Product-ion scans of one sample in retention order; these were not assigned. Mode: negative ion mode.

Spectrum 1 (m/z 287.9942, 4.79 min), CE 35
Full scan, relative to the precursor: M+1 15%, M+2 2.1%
# over 50%
59.0134

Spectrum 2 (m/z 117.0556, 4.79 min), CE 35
# over 50%
99.9253
# 4 to 15%
71.0498

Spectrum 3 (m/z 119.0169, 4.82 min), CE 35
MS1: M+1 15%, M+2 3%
# over 50%
59.0134

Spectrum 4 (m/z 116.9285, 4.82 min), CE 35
# over 50%
99.9253 / 116.9280
# 4 to 15%
71.0498

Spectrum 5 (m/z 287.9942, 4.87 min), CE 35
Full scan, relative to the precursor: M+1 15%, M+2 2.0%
# over 50%
59.0134

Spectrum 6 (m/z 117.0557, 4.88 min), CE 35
# over 50%
99.9253
# 4 to 15%
71.0498

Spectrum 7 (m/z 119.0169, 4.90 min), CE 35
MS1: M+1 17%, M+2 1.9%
# over 50%
59.0134

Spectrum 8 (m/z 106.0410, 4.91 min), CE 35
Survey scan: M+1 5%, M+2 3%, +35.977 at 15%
# over 50%
45.9930 / 106.0406
# 15 to 50%
44.9978 / 46.0012
# 4 to 15%
73.9561 / 82.0048

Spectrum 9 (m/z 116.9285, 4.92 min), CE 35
# over 50%
99.9253 / 116.9280
# 4 to 15%
71.0498

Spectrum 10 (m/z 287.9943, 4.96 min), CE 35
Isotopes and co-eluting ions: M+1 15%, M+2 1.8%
# over 50%
59.0135

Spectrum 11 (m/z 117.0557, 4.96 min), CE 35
# over 50%
99.9253
# 4 to 15%
71.0498

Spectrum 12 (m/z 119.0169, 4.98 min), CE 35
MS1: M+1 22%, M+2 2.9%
# over 50%
59.0134

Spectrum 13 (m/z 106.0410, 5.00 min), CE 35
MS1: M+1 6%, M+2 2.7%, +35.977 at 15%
# over 50%
45.9930 / 106.0406 / 44.9978
# 15 to 50%
41.0141 / 46.0012 / 70.0604
# 4 to 15%
45.9836 / 49.9111

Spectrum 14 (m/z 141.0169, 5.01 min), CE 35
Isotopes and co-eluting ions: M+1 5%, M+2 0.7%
# over 50%
59.0134

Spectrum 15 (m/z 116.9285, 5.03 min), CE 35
# over 50%
99.9253 / 116.9280
# 4 to 15%
71.0499 / 59.0134

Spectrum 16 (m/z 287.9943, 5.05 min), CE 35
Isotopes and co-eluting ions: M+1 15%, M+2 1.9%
# over 50%
59.0134

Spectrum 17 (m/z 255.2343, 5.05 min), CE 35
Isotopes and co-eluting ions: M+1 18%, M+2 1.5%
# over 50%
59.0134
# 15 to 50%
196.9541 / 154.9439 / 61.9880 / 97.0714 / 130.0659 / 190.9935 / 242.0846

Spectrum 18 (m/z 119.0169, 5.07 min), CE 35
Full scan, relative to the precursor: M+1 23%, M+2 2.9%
# over 50%
59.0135

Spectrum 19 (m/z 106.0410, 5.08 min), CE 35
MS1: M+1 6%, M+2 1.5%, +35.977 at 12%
# over 50%
45.9930 / 106.0406 / 44.9978
# 15 to 50%
46.0012
# 4 to 15%
80.8748 / 54.9852 / 67.9582 / 45.9533

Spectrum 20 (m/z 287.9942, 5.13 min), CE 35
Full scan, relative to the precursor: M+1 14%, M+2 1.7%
# over 50%
59.0134

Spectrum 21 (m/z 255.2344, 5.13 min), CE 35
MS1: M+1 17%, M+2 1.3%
# over 50%
255.2327
# 4 to 15%
61.9880
# up to 4%
59.0135 / 155.0825 / 68.9955 / 117.0557 / 110.9389 / 58.0844 / 58.0775 / 86.1005

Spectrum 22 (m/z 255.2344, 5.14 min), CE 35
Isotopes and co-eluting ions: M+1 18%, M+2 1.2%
# over 50%
59.0134 / 196.9540
# 15 to 50%
143.9516 / 72.0045 / 70.9571 / 218.2035

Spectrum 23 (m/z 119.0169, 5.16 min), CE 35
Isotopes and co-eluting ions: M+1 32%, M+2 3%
# over 50%
59.0135

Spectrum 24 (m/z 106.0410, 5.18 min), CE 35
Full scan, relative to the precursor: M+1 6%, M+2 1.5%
# over 50%
45.9930 / 106.0406 / 44.9978
# 15 to 50%
41.0141 / 46.0012
# 4 to 15%
76.1070

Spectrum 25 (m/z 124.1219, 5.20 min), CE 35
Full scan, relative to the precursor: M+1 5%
# over 50%
124.1213
# 15 to 50%
41.9981
# 4 to 15%
66.0346 / 94.0295

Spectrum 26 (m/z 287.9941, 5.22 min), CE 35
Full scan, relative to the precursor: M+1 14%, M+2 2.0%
# over 50%
59.0135

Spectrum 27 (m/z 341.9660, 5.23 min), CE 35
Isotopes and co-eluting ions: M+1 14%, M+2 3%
# over 50%
112.9851 / 68.9954

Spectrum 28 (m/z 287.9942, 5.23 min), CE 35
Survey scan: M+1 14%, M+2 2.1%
# over 50%
59.0134
# 4 to 15%
60.0168

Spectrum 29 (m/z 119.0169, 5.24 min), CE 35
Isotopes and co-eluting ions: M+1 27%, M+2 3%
# over 50%
59.0135

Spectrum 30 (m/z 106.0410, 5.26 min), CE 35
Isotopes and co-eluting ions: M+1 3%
# over 50%
106.0406 / 45.9930
# 15 to 50%
44.9977 / 46.0012 / 60.0168
# 4 to 15%
89.9819 / 59.0864

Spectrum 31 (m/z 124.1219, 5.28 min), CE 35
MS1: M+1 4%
# over 50%
124.1213
# 15 to 50%
41.9981
# 4 to 15%
66.0346 / 94.0295

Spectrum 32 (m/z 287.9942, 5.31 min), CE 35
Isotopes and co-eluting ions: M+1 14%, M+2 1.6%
# over 50%
59.0134

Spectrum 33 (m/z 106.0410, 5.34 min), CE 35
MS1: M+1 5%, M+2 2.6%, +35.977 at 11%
# over 50%
45.9930 / 44.9978
# 15 to 50%
106.0406 / 46.0012
# 4 to 15%
59.0137 / 63.9444 / 82.0699

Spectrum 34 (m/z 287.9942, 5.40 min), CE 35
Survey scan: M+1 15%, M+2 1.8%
# over 50%
59.0134

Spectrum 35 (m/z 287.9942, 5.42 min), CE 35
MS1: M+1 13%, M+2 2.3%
# over 50%
59.0134
# 4 to 15%
60.0168

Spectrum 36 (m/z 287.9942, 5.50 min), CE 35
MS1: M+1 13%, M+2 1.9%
# over 50%
59.0134

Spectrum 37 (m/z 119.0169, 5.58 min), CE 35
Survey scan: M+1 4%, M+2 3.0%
# over 50%
59.0134

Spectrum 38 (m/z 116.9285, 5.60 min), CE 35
# over 50%
99.9253 / 116.9280

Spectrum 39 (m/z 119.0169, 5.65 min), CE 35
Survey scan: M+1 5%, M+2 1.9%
# over 50%
59.0134

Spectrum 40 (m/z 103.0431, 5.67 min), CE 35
# over 50%
57.0342
# 15 to 50%
103.0396

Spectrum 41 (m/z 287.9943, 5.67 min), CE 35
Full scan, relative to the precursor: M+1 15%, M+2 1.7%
# over 50%
59.0134

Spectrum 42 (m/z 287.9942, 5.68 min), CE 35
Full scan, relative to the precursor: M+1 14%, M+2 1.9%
# over 50%
59.0134
# 4 to 15%
60.0168

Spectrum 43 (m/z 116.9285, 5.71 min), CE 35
# over 50%
99.9253 / 116.9280

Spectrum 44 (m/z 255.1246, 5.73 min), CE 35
# over 50%
74.0244 / 96.9597
# 4 to 15%
61.9880 / 154.9470 / 68.9953

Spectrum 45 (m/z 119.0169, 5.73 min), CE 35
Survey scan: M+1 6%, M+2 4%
# over 50%
59.0134

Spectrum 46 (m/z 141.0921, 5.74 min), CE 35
# over 50%
59.0134

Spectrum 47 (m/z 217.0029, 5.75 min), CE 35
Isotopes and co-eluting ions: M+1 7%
# over 50%
59.0134
# 4 to 15%
116.9279 / 174.9919

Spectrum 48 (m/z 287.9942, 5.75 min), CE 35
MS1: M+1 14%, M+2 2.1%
# over 50%
59.0134

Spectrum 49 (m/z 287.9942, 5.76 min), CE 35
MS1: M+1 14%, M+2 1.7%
# over 50%
59.0134
# 4 to 15%
60.0168

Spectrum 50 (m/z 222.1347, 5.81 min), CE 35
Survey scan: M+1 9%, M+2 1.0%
# over 50%
59.0134

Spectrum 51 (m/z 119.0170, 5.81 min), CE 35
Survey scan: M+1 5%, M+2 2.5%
# over 50%
59.0134

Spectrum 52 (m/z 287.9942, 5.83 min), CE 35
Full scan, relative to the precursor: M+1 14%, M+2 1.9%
# over 50%
59.0134

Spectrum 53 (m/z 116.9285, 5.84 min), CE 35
# over 50%
99.9253 / 116.9279
# 4 to 15%
59.0134

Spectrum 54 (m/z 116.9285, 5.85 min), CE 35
# over 50%
100.9255 / 59.0134
# 4 to 15%
71.0499

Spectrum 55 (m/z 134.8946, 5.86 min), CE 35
# over 50%
134.8940 / 99.9253

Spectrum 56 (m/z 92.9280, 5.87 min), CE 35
# over 50%
59.0134 / 92.9275
# 4 to 15%
65.0141 / 64.0063 / 60.0169

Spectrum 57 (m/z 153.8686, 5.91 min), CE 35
# over 50%
153.8680
# 15 to 50%
41.9981 / 41.0142 / 97.0277
# 4 to 15%
118.8990 / 88.0003 / 84.0201 / 139.9151 / 67.9375 / 111.0310 / 66.9549

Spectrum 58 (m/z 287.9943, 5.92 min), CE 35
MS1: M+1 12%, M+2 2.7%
# over 50%
59.0134
# 4 to 15%
143.9515

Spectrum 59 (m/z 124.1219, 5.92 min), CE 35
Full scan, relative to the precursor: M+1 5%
# over 50%
124.1214
# 4 to 15%
66.0346 / 41.9982 / 94.0295
# up to 4%
88.9315

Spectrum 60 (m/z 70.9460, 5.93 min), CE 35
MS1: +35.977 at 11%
# over 50%
47.1518 / 67.8117 / 62.2600 / 61.3385 / 60.8777 / 63.6348 / 42.8244 / 43.1072

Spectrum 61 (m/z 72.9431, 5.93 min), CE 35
# over 50%
50.7284 / 64.5501 / 53.7340 / 64.5547 / 43.7997 / 59.3339 / 69.1415 / 59.2444 / 46.8810 / 64.5836 / 72.9428

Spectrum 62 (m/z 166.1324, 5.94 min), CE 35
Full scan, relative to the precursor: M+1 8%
# over 50%
124.1213
# 4 to 15%
41.9982 / 122.1426 / 80.0348

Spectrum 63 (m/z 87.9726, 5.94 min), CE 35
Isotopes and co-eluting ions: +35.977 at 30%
# over 50%
41.9981 / 83.3162 / 75.5386 / 61.5668 / 70.3318 / 63.2822 / 43.9532 / 70.1135

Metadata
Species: Homo sapiens
MS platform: Thermo Orbitrap Fusion Lumos Tribrid
Study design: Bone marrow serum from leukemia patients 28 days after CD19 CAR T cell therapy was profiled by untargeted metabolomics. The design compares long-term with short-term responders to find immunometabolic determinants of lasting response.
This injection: time: day 28 after CAR T infusion; treatment: CD19 CAR T cell therapy; material: bone marrow serum; clinical group: leukemia, short-term responder to CD19 CAR T therapy; method: HILIC negative
Study: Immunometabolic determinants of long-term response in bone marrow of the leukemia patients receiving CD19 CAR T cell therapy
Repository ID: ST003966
